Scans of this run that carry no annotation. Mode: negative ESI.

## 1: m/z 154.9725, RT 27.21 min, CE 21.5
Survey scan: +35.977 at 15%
strong (>30%): 112.9841
medium (5-30%): 58.9899 60.9856 68.9941 111.0802

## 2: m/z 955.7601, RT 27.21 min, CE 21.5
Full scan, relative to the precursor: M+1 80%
strong (>30%): 139.8972 168.0585 433.8826 568.4545 813.7629

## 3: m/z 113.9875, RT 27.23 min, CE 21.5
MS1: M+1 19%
strong (>30%): 68.9942 69.9975
medium (5-30%): 59.0486 113.9874
weak (<5%): 57.0330 97.9299

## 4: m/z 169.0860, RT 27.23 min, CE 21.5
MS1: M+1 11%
strong (>30%): 125.0958
medium (5-30%): 71.0487 134.8639 164.1726 169.0858
weak (<5%): 97.0646 103.8502 123.0807 125.0586

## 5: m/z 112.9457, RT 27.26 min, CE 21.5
strong (>30%): 68.9942

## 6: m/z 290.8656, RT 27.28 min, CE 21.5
strong (>30%): 258.8757
medium (5-30%): 112.9840 164.8880
weak (<5%): 258.9041 290.8654

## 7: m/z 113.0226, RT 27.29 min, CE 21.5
strong (>30%): 68.9942

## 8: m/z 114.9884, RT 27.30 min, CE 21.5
strong (>30%): 68.9942 99.9243
medium (5-30%): 70.1043 97.9301 114.9884

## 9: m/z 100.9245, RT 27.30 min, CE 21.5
strong (>30%): 100.9245
weak (<5%): 65.0492 88.0377

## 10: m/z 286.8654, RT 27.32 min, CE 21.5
strong (>30%): 254.8753
medium (5-30%): 83.0919 112.9841 160.8884 207.9515
weak (<5%): 50.9067 131.0076

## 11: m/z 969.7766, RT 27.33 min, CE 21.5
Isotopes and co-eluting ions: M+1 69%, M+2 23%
strong (>30%): 70.6391
medium (5-30%): 77.1632 113.8568 125.0015 130.6822 323.5311 367.3559

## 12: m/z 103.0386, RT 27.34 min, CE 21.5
strong (>30%): 57.0330
medium (5-30%): 59.0487 103.0384

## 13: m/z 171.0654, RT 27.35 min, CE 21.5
strong (>30%): 127.0750
medium (5-30%): 57.9416 72.9453 171.0651

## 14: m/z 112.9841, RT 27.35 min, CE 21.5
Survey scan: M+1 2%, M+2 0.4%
strong (>30%): 68.9942
medium (5-30%): 112.9842

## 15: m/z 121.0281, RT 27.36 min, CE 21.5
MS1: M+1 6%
strong (>30%): 69.2822 121.0280
medium (5-30%): 69.2782
weak (<5%): 68.4683 75.6913 78.1726 78.3394 97.2650

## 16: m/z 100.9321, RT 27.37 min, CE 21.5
strong (>30%): 99.9243 100.9244 100.9320 100.9445
weak (<5%): 100.9660

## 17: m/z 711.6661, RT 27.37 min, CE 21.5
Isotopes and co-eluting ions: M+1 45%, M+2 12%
strong (>30%): 711.6662
medium (5-30%): 70.9056 79.0763
weak (<5%): 205.0450 447.3584 641.8462 667.6716

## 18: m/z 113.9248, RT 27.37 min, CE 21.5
strong (>30%): 68.9942 69.9976
medium (5-30%): 113.9248
weak (<5%): 57.0327

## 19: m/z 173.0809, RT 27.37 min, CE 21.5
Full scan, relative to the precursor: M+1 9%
strong (>30%): 111.0801 173.0808
medium (5-30%): 59.0122 87.0365 129.8778

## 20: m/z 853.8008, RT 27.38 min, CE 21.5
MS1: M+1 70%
strong (>30%): 853.7989
weak (<5%): 61.9183 94.8693 106.8504 151.9734 265.1761

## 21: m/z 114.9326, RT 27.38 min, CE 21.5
strong (>30%): 68.9942 99.9245 114.9327
medium (5-30%): 97.9300

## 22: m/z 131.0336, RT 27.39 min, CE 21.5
strong (>30%): 71.0441 85.0644 87.0436 113.9248
medium (5-30%): 99.9246 131.0337

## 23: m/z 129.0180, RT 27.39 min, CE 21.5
strong (>30%): 71.0777 85.0278 86.0042 99.8867 129.0180

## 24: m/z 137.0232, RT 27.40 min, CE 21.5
strong (>30%): 93.0330 93.0442 137.0232

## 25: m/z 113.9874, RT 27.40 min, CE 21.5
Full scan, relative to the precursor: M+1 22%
strong (>30%): 68.9942 69.9975
medium (5-30%): 59.0485 113.9875

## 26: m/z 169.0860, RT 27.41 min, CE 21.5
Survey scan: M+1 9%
strong (>30%): 125.0958 169.0857
medium (5-30%): 82.0438 97.0643 119.0807 125.0589

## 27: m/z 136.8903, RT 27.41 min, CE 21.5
strong (>30%): 136.8905
medium (5-30%): 93.0331

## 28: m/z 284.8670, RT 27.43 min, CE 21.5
strong (>30%): 252.8770
medium (5-30%): 112.9841 158.8891
weak (<5%): 77.9628 101.0625 115.9853 133.0884 156.9718 236.0604

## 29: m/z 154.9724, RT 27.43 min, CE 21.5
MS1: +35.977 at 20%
strong (>30%): 112.9841
medium (5-30%): 58.9899 60.9856 68.9942

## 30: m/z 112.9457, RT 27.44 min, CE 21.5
strong (>30%): 68.9942

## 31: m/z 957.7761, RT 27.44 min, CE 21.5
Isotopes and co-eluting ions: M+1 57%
strong (>30%): 216.8541 280.1156 347.9810 372.0168 492.3762

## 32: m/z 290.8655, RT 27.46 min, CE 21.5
strong (>30%): 258.8756
medium (5-30%): 112.9838 164.8880
weak (<5%): 258.8476 290.8685

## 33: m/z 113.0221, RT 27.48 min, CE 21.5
strong (>30%): 68.9942

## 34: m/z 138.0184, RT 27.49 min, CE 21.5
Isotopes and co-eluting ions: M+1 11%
strong (>30%): 138.0183
medium (5-30%): 70.2540 70.2581 108.0202
weak (<5%): 50.2574 74.4398 88.2785 96.2117

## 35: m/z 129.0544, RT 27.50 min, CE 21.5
strong (>30%): 70.4287
medium (5-30%): 51.1690 61.9867 76.7209 83.3586 85.0278 100.3025

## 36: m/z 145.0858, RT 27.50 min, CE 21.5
strong (>30%): 100.9321 115.9193
medium (5-30%): 83.0488 101.0593 116.9196 145.0860
weak (<5%): 101.9322

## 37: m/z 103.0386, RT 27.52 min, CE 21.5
strong (>30%): 57.0331
medium (5-30%): 59.0486 61.9869 103.0386

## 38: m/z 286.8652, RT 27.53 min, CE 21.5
strong (>30%): 254.8753
medium (5-30%): 112.9840 160.8877 254.8495
weak (<5%): 146.1790 241.0119 274.8886 286.8670

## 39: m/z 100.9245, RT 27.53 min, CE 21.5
strong (>30%): 100.9245
medium (5-30%): 97.9077
weak (<5%): 78.0306

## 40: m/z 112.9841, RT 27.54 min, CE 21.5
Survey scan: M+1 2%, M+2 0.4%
strong (>30%): 68.9942
medium (5-30%): 112.9841

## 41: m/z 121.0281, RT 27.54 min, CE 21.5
strong (>30%): 121.0281
medium (5-30%): 97.2667
weak (<5%): 52.2969 80.6940

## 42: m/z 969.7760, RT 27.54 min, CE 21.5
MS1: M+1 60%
strong (>30%): 70.2304
medium (5-30%): 75.2037 84.4002 97.2645 140.3858 150.4917 217.4009 479.9333

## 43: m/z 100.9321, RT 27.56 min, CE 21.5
strong (>30%): 100.9321
medium (5-30%): 71.0131
weak (<5%): 71.0089

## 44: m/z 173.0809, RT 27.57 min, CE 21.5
strong (>30%): 111.0799 173.0809
medium (5-30%): 54.9293 61.9866 112.9844 129.0908 129.8780

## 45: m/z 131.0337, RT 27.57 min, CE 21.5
strong (>30%): 85.0644 87.0437 99.9243 113.9248 131.0337
medium (5-30%): 95.1314

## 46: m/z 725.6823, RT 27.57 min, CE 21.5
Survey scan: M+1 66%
strong (>30%): 725.6818
weak (<5%): 59.0257 130.9493 178.8154 219.2104 320.7832 402.3051 681.6912

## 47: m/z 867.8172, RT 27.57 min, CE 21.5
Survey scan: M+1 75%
strong (>30%): 867.8160
weak (<5%): 249.1841 317.1919 390.0844 430.2281 438.4239 465.2855 501.9669 512.5629 513.6521 758.3075

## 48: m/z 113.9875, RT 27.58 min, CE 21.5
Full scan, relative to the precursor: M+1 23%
strong (>30%): 68.9942 69.9975
medium (5-30%): 70.0632 97.9299 113.9876
weak (<5%): 59.0486

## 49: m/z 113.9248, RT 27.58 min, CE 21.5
strong (>30%): 68.9942 69.9976 113.9248
weak (<5%): 57.0331 59.0486

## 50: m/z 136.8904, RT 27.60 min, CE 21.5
strong (>30%): 136.8905
medium (5-30%): 70.8846 93.0330
weak (<5%): 70.8888 86.1059 93.0444

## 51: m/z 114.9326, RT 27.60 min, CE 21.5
strong (>30%): 68.9942 99.9243 114.9326
medium (5-30%): 57.9655 71.0485 82.8771 97.9294

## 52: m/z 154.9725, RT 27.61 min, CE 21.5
strong (>30%): 112.9841
medium (5-30%): 58.9899 60.9856 68.9942

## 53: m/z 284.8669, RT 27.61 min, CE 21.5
strong (>30%): 112.9841 252.8768
medium (5-30%): 158.8894
weak (<5%): 160.8720 216.8484

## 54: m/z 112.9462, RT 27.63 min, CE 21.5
strong (>30%): 68.9942

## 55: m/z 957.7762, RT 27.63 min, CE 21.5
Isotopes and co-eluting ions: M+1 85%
strong (>30%): 73.9502 130.0725 217.1704 921.6318

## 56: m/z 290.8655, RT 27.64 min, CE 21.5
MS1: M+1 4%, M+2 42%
strong (>30%): 258.8756
medium (5-30%): 70.0638 164.8879
weak (<5%): 112.9838 290.8641

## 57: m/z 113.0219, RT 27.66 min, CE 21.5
strong (>30%): 68.9942

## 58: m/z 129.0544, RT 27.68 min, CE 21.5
strong (>30%): 61.9868 85.0279 98.9475 101.0232 129.0540

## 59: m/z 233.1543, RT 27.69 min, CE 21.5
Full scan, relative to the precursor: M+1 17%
strong (>30%): 233.1541
medium (5-30%): 112.9840 138.9984
weak (<5%): 60.9903 77.9196 188.9413 200.9397 201.9397

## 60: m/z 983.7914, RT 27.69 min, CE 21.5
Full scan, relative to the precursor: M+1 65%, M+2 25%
strong (>30%): 71.1353
medium (5-30%): 72.5650 90.6967 97.6183 134.2091 145.4382 171.4659 223.2828 246.7766 728.6832

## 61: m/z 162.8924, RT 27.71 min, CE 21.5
strong (>30%): 162.8926
medium (5-30%): 69.9819 69.9859 118.9913
weak (<5%): 101.9227 116.9193 118.9232 119.0489 125.9894 126.1420 147.0394

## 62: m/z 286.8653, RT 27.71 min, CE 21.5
strong (>30%): 254.8752
medium (5-30%): 71.0305 112.9841 160.8881
weak (<5%): 114.0244

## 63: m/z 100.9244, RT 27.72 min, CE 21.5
strong (>30%): 100.9245
weak (<5%): 72.0393 76.8945

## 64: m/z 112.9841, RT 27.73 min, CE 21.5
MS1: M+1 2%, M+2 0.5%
strong (>30%): 68.9942
medium (5-30%): 112.9841

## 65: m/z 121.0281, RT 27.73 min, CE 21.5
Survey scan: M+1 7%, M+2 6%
strong (>30%): 121.0281
weak (<5%): 62.9612 64.9140 78.9979 94.0281 98.0779 118.0757

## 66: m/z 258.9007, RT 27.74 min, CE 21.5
strong (>30%): 200.8582
medium (5-30%): 164.8879
weak (<5%): 99.9246 121.8406 175.7837

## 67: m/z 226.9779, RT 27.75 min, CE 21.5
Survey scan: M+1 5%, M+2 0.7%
strong (>30%): 112.9841
medium (5-30%): 68.9942

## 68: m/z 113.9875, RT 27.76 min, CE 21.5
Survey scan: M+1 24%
strong (>30%): 68.9942 69.9975
medium (5-30%): 113.9874
weak (<5%): 57.0331 59.0488

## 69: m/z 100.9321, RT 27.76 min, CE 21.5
strong (>30%): 100.9320
weak (<5%): 95.9152

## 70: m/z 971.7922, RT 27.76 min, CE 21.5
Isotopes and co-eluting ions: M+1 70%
strong (>30%): 71.0130
medium (5-30%): 86.9333 103.1369 925.3817

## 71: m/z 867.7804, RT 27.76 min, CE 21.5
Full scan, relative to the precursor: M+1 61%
strong (>30%): 867.7850
weak (<5%): 95.8692 298.8862 558.2853 560.9522 606.1323 624.3280 823.7971

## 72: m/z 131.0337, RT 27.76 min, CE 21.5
strong (>30%): 55.8914 85.0647 87.0437 99.9243 113.9255 131.0337

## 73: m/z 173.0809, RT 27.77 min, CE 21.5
strong (>30%): 111.0801 173.0808
medium (5-30%): 59.0122 61.9868 112.9845 129.8777
weak (<5%): 112.9427 138.1055

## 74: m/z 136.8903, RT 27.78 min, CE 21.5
strong (>30%): 136.8904
medium (5-30%): 93.0329 93.0439

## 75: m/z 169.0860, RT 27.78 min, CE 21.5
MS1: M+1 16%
strong (>30%): 125.0958 169.0862
medium (5-30%): 71.0486 83.0486 125.0595
weak (<5%): 54.9995

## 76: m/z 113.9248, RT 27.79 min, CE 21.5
strong (>30%): 68.9942 69.9975
medium (5-30%): 113.9248
weak (<5%): 59.0486 97.9300

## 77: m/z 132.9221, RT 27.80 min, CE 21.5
strong (>30%): 115.9192
medium (5-30%): 100.9322 132.9220
weak (<5%): 116.9191

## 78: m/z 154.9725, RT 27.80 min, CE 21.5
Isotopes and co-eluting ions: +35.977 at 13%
strong (>30%): 112.9841
medium (5-30%): 58.9899 60.9856 68.9942

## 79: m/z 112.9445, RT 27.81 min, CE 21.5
strong (>30%): 68.9942

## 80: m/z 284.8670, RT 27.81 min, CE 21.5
strong (>30%): 252.8766
medium (5-30%): 112.9844 158.8895 219.0866 252.8509
weak (<5%): 80.9245 92.9498 218.0417 219.1044

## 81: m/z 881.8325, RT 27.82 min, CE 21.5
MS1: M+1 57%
strong (>30%): 881.8320
medium (5-30%): 70.0636
weak (<5%): 69.0530 97.9841 112.1344 262.8225 302.6748 309.6614 350.1998 530.5038

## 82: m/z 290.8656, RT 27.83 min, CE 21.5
strong (>30%): 258.8757
medium (5-30%): 164.8878
weak (<5%): 112.9841 290.8674

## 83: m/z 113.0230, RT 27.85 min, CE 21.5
strong (>30%): 68.9942

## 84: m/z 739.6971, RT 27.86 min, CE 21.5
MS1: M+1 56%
strong (>30%): 739.6971
weak (<5%): 53.0434 90.9541 201.0752 215.7635 323.8171 370.3281 536.4213 546.3702 695.7064

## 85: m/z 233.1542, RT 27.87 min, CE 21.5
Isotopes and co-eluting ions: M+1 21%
strong (>30%): 233.1542
medium (5-30%): 138.9987
weak (<5%): 62.9057 69.8819 82.8699 83.0485 112.9844 142.8155 200.9396 201.9398

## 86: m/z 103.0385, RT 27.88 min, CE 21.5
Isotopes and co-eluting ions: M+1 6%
strong (>30%): 57.0330 59.0486
medium (5-30%): 61.9866 103.0386

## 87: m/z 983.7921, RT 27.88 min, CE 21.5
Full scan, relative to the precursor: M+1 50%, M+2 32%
strong (>30%): 221.9500 227.0829 246.0584 287.0058 327.0606 409.4803 417.8564 476.8438 603.3569 608.8632

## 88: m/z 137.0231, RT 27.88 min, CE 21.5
strong (>30%): 93.0331 93.0442 137.0229
medium (5-30%): 111.9318 124.8683

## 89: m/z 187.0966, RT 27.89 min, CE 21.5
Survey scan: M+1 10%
strong (>30%): 125.0958 159.8928 187.0967
medium (5-30%): 142.8970 143.8976 158.8919
weak (<5%): 72.0085 99.9241 116.9263 149.9832

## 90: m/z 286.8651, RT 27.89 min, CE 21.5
strong (>30%): 254.8754
medium (5-30%): 112.9844 160.8871
weak (<5%): 57.0808 158.8447 223.0237

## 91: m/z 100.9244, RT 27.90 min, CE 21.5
strong (>30%): 100.9245
weak (<5%): 89.8638

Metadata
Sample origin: Solanum lycopersicum
Acquired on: Thermo Q Exactive Plus Orbitrap
Study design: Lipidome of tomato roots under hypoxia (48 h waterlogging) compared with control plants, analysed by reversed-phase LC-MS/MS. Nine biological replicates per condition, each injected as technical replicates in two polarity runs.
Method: C30 reversed phase, negative mode
Strain: Moneymaker
Material: roots
Treatment: hypoxia (48 h waterlogging)
Extract: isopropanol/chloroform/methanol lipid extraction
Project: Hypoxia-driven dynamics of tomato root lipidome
